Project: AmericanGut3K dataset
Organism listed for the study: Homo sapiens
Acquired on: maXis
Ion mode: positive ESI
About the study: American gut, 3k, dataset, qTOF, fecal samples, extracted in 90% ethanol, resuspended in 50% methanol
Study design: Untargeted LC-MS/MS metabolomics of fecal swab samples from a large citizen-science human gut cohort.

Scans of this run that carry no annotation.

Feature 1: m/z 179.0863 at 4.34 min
179.0826 999
177.0704 112
175.9589 58
151.0939 98
146.0420 119
136.9346 152
119.0478 186
91.0523 179
74.9337 74

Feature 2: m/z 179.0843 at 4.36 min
179.0842 999
177.0636 97
176.0662 88
155.9746 126
148.0694 114
140.9975 156
133.0750 101
121.0327 97
119.0506 291
91.0527 126
76.9281 88

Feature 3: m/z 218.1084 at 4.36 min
218.1085 999
204.0884 200
203.0847 394
202.0752 579
191.9296 108
189.0760 82
174.0066 113
158.9612 123
118.9222 149
85.0627 179

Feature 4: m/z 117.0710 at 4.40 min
117.0684 999
115.0574 224
115.0356 116
91.0589 132
89.0136 156

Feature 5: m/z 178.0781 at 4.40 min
178.0770 999
176.0558 195
174.9932 189
167.0405 134
155.9746 171
149.0147 140
119.0506 500
91.0537 171
90.9510 134

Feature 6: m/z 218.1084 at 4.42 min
218.1094 999
215.0869 103
212.9942 52
203.0841 147
202.0754 122
194.9873 57
177.1024 111
176.9480 98
175.0983 54
168.0401 81
162.0943 98
151.9813 71
148.8640 62
134.9275 95
133.0736 71
131.9862 65
91.9810 73
91.0541 87

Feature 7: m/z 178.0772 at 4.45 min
178.0784 999
171.9227 100
166.0116 90
163.0058 117
159.0094 90
136.0822 70
134.0161 57
131.0006 63
119.0501 226
114.0765 93
103.0531 103

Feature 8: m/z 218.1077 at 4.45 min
218.1069 999
216.0930 217
215.0758 108
213.9734 136
212.9560 95
203.0895 145
177.0131 113
176.9708 108
174.0618 122
163.0736 108
159.1176 127
136.0863 104
134.0136 149
97.9924 113
87.0464 113

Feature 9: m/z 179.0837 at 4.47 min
179.0852 999
177.0674 45
176.0605 134
164.0449 54
159.0077 85
156.0021 71
152.0663 51
150.0105 65
119.0517 100

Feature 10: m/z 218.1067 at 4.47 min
218.1088 999
216.0984 70
215.0849 184
210.0493 67
204.0851 59
203.0855 273
202.0751 246
200.0658 70
199.0582 64
194.9885 103
186.9227 84
176.0155 56
159.0044 87
149.0604 75
146.0468 50
129.0899 84

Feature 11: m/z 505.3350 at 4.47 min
505.3323 999
503.3183 61
481.0089 106
477.0387 66
468.7562 54
461.1984 54
436.2759 80
424.0091 54
422.1533 52
421.2161 49
307.9592 75
279.1950 89
278.1944 49
213.0804 54
137.0426 71

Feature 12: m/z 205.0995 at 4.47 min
205.0999 999
203.0859 436
202.0777 280
200.0630 58
189.0656 80
178.0755 58
165.0892 47
163.0267 75
127.0573 64
83.0603 55

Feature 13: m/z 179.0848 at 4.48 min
179.0849 999
176.0581 68
154.9580 39
152.0563 36
125.0817 45
119.0466 47
109.0798 49
91.0536 45
76.0208 45

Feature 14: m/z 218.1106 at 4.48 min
218.1096 999
215.0804 77
213.0628 139
204.9339 65
203.0842 354
202.0767 286
197.0472 65
196.9780 141
195.0114 88
177.0140 71
176.9707 50
163.1456 53
158.9301 53
90.9764 74

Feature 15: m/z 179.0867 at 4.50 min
179.0844 999
177.0681 99
152.0569 39
140.9972 57
136.9280 78
119.0488 207
94.9387 76

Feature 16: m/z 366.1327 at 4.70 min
366.1338 999
349.3223 51
349.2535 80
334.2795 109
321.1932 51
321.1185 51
320.1218 71
305.1700 61
305.1255 77
291.1463 74
263.1712 58
255.1218 135
248.0526 106
243.0370 67
228.9086 67
183.0894 77
176.9139 71
158.9606 132
157.1245 87
139.0865 67
122.0148 58
117.0880 74

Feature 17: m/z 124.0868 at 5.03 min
124.0860 999
90.9426 50

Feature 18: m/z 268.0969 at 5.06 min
268.0983 999
215.0130 49
212.1084 61
206.9904 65
185.1165 51
185.0900 44
184.1102 257
183.8728 46
164.1484 63
159.0996 73
156.0854 58
131.9786 78
130.9992 46
129.0722 92

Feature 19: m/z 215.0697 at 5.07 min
215.0696 999
212.1069 471
206.0621 312
200.0348 328
190.0488 208
184.1114 775
182.0925 248
175.9992 176
155.0833 168
151.9290 200
151.0511 128
132.9771 176
131.9649 168
121.0208 184
103.0075 160

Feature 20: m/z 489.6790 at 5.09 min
489.6791 999
388.1053 35
370.0980 22
343.1187 48
342.1179 428
335.1014 18
334.0975 69
333.1132 257
328.1025 185
319.0970 94
317.0889 19
316.0854 136
314.0863 75
305.0812 27
299.0779 23
298.0748 120
280.0641 78
270.1012 14
269.1012 83
268.0966 433
212.1062 71
184.1118 55

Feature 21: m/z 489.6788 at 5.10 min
489.6786 999
388.1081 46
370.0947 32
360.0740 20
343.1196 66
342.1178 489
334.0990 72
333.1136 292
328.1019 171
319.0981 77
317.0895 28
316.0859 156
314.0866 75
305.0822 28
299.0765 25
298.0750 157
280.0641 98
269.0994 96
268.0966 519
212.1077 92
185.1145 17
184.1119 98

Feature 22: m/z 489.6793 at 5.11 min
489.6790 999
388.1071 49
370.0982 21
343.1190 50
342.1177 506
334.0985 85
333.1133 249
329.1041 20
328.1019 181
319.0973 75
317.0902 19
316.0861 143
314.0862 71
305.0829 26
299.0786 22
298.0750 142
281.0686 17
280.0645 84
269.1002 71
268.0970 453
212.1072 78
184.1120 68

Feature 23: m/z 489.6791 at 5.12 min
489.6793 999
388.1078 25
370.0963 16
343.1203 27
342.1179 303
342.0702 12
334.0984 44
333.1124 187
328.1019 114
319.0981 48
317.0886 14
316.0849 80
314.0869 42
305.0812 16
299.0783 18
298.0751 85
280.0649 55
269.1003 58
268.0968 290
213.1121 10
212.1066 46
184.1117 44

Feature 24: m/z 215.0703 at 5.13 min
213.1115 268
212.1409 196
212.1049 562
208.1527 383
204.0639 437
200.0339 999
190.0444 303
186.0627 285
184.1087 517
179.0780 178
168.9400 178
163.1462 178
159.0948 259
149.9488 214
140.9864 187
133.9264 170
113.9616 651
103.0042 535
97.0631 241

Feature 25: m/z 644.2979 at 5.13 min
490.6803 46
490.1811 197
489.6795 359
342.1178 149
337.1241 29
336.1204 999
334.1092 20
333.1128 83
328.1018 47
319.0995 28
316.0851 26
315.1422 68
314.1382 290
314.0890 30
308.0889 19
298.0739 22
286.1086 17
270.1007 14
269.0999 105
268.0970 527
212.1064 20
184.1116 19

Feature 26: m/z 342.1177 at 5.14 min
340.0950 64
334.0939 87
333.1122 137
332.0632 66
327.0883 98
325.2698 70
319.0999 70
318.9142 87
314.0799 68
304.7769 62
298.0757 105
286.1062 105
281.3106 73
280.1263 77
274.0657 64
273.0698 64
269.0982 344
268.0969 999
251.1956 60
212.9509 68
184.1084 307
181.8660 62

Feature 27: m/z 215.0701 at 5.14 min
215.0702 398
212.1048 999
206.0654 438
204.0648 379
200.0277 170
185.1122 157
184.1154 222
182.0943 131
172.9563 111
168.9485 131
160.0714 222
133.9898 287
133.0740 144
131.9729 359
113.9620 189

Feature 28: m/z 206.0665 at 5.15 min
206.0660 196
204.1012 101
204.0663 999
189.1272 177
185.1120 126
184.1170 221
178.1248 133
172.0375 190
165.1125 310
141.9936 107
137.0135 133
135.0060 139
125.0622 139
124.0874 253
121.0194 247
119.9590 158
113.9655 139
112.9878 209
85.0621 202

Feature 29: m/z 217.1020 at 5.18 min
217.1040 999
215.0702 876
213.0677 104
212.1135 163
211.9678 81
206.0688 81
204.0650 440
201.8737 101
196.0056 70
190.0820 81
189.2371 70
189.1205 65
185.1169 59
184.1131 56
176.0880 95
172.0735 87
162.0899 250
151.9437 70
151.9142 56
124.0304 121
84.9948 126
80.9478 65

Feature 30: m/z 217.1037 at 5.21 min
217.1056 999
215.0764 105
213.9781 54
212.1043 56
204.0588 143
199.1632 64
185.1078 82
176.9977 49
171.7872 102
163.0851 64
162.0918 166
146.0788 95
134.0055 64
133.9301 74
124.0865 74

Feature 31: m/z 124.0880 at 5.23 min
124.0869 999
99.9407 69
83.0586 27

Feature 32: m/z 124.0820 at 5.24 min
99.9471 545
95.0205 999

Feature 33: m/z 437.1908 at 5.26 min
437.1929 999
416.1043 72
415.0531 32
398.0924 105
393.1603 30
392.8504 32
390.7155 30
376.4171 44
357.1490 55
316.9444 30
308.1933 32
299.0446 28
242.9334 26
238.8466 29
233.1160 30
207.0635 40
202.0105 44
195.1313 39
179.1464 37
124.0877 37
98.9758 30
90.0514 41

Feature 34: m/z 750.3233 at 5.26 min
748.3954 49
704.0795 42
567.4380 50
522.9901 54
466.9782 42
463.0001 49
438.2098 59
437.1965 382
398.0812 42
384.2865 54
379.2314 45
338.1259 64
337.3781 47
337.1248 206
336.1207 999
335.1094 84
334.1119 55
332.0351 62
312.0038 52
303.1186 49
298.1150 40
183.0093 54

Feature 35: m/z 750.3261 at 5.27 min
750.3232 33
612.8167 24
597.2741 29
526.3636 19
525.0063 21
501.0555 20
477.8639 25
443.3354 36
440.0643 29
439.2017 25
438.2016 69
437.1926 309
422.7773 20
339.1481 20
338.1320 39
337.1252 290
337.0824 23
336.1203 999
334.1060 32
270.0557 20
167.0069 21
97.9935 24

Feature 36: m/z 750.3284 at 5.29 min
746.4202 29
746.0601 37
706.9810 31
700.9391 29
618.9280 37
614.0187 39
600.9725 39
493.0822 42
453.1725 33
439.1716 53
438.2003 86
437.1902 418
419.0042 48
365.2431 37
362.8527 40
338.1320 37
337.1252 381
336.1191 999
336.0641 86
333.2042 33
303.1206 49

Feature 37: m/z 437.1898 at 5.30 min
437.1923 999
435.3420 72
435.2383 33
434.9814 33
433.0002 35
428.0488 39
417.2122 33
415.9577 44
410.1912 67
390.2871 46
382.2585 33
379.1981 41
377.2720 33
377.2300 44
375.0652 67
359.2493 81
338.0626 46
324.0381 44
313.1203 43
258.9311 35
171.0745 48
119.0819 100

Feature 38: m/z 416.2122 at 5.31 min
416.2061 52
414.2937 124
389.2012 56
386.1122 66
382.9848 66
318.8940 61
285.1625 41
282.1406 84
267.1595 41
263.1712 54
248.2119 63
212.8609 79
175.1435 47
147.0668 47
145.1087 84
135.0793 224
129.0570 56
120.0863 215
119.0859 999
116.0016 54
107.0771 45
99.0420 41

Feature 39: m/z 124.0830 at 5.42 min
83.0641 999

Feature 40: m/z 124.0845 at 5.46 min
124.0870 999
115.9440 55
114.9626 57
106.0293 59

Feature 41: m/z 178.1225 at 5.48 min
178.1241 999
161.9812 62
128.9478 62
120.0491 57
119.0492 112

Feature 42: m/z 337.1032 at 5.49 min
337.1050 999
331.2899 20
296.1483 14
294.2460 14
274.9045 11
272.1086 15
254.1373 13
245.2324 22
242.8904 16
240.8757 14
223.1265 16
207.9725 15
160.0258 11

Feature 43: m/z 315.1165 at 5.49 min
296.0901 40
295.2217 45
286.1059 100
279.2426 49
270.1066 42
270.0239 45
269.1018 268
268.0974 999
253.9427 76
247.0444 49
223.0648 45
212.1064 232
202.8872 45
185.1442 67
184.1135 125
169.0543 49
165.9132 67
154.1282 58
149.0591 406
105.0328 67
82.9819 69

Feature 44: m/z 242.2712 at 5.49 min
215.0234 975
191.0659 697
177.0208 673
159.9653 999
154.0269 673
139.0754 627
114.9559 488
85.0993 534
85.0636 627

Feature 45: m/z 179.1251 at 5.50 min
179.1258 999
149.9831 415
140.9473 490
138.1026 622
130.0741 302
119.0530 547

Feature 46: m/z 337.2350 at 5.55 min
337.2311 999
335.3004 103
335.1603 87
335.0837 116
319.2014 153
319.0607 70
308.0849 74
279.0853 70
187.0417 99
151.0773 136
145.1005 95
137.0571 186
135.0821 103

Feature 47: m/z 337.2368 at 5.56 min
337.2329 999
335.2016 27
335.1617 63
335.0179 38
308.0953 55
296.8291 60
290.2292 39
279.1542 41
249.1450 33
230.1005 50
139.1096 43
129.0160 46
115.9923 38
105.0355 34
85.0989 53

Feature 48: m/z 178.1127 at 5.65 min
159.0073 290
137.0960 239
119.0491 999
107.0232 145
91.0524 478

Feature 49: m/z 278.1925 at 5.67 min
278.1884 999
244.0907 76
243.0358 85
237.9508 73
234.1294 70
233.1220 143
218.1109 155
205.1042 70
200.0358 70
194.9886 82
191.0856 73
178.0766 70
165.0562 146
157.0313 73
155.0835 85
147.0463 155
129.0695 149
105.0695 73
94.9390 76
91.0553 85

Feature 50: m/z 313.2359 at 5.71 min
313.2336 566
269.1800 55
269.0983 82
268.1317 63
268.0960 999
267.2236 63
256.1571 43
253.0522 43
247.0468 55
237.0586 51
231.1247 53
212.1043 55
195.0778 55
193.1570 47
191.0654 53
184.1126 215
157.0849 51
153.0974 59
148.0060 47
147.1131 43
125.0622 53
95.0133 55

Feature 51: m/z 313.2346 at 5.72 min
313.2341 999
311.1820 42
295.2472 93
290.9933 40
277.2018 82
275.1216 65
270.8893 53
270.1079 61
269.0974 128
268.0989 412
242.0937 76
212.1107 76
203.0509 48
197.1454 57
184.1131 147
183.1392 36
147.0785 40
141.1145 61
134.0906 88
113.0820 44
95.0162 57
93.0714 57

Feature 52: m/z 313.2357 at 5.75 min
313.2349 723
311.7163 77
311.1345 100
293.0820 80
291.1535 64
286.1066 58
286.0826 64
269.0942 77
268.2705 77
268.0965 999
268.0655 61
266.2169 80
253.1851 122
250.1447 64
212.1057 129
184.1113 164
169.1606 64
169.0376 61
149.1307 51
143.1081 77
87.9668 129
81.0709 67

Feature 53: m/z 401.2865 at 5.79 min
401.2824 999
399.3285 59
399.2476 239
360.0893 69
224.0146 69
213.0509 69
191.0197 69
167.0895 80
166.0679 135
139.0088 62
125.0214 69
84.0526 69

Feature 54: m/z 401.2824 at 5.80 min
401.2860 999
399.2630 238
399.0858 74
379.9971 90
376.9963 80
297.1392 74
286.1486 57
285.9927 60
265.8789 97
259.1622 64
257.1182 60
254.9300 77
247.9302 74
244.1249 54
236.9091 117
235.1027 80
221.1547 67
166.9302 101
125.0332 77
125.0163 64
97.0664 80
89.0580 94

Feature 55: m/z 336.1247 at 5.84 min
308.0880 599
306.0329 555
303.1532 555
276.0913 777
257.9905 466
250.0021 555
249.1809 466
231.1021 444
221.1110 510
195.1151 466
182.1169 488
133.0833 644
125.0193 999
109.0238 666
102.0883 422
97.9898 377
95.0167 666

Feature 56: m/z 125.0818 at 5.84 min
101.0190 971
84.0453 514
83.0591 999

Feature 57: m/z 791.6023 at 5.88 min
791.6078 999
788.8266 422
773.5624 711
751.9987 355
740.4795 688
734.4012 377
676.0369 444
606.9724 511
544.1509 732
507.2893 555
501.1206 622
441.1276 377
431.0465 644
379.1212 466
349.0186 422
332.1941 488
268.9030 821
248.1550 577
175.1319 644
173.0780 577
101.0958 732

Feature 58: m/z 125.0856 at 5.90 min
116.9708 333
83.0622 999

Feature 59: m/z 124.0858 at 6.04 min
124.0868 999
124.0362 51
123.1156 39
123.0931 102

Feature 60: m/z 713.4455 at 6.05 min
713.4426 999
700.0714 50
671.5215 67
667.9873 46
666.2922 48
555.2037 61
479.2404 46
459.0092 38
422.7949 52
368.8696 46
347.1729 38
345.9809 48
336.1231 103
294.0340 69
277.0905 57
272.8299 44
260.2112 44
232.2352 44
202.9715 55
199.0824 40
173.0413 44
115.0688 42
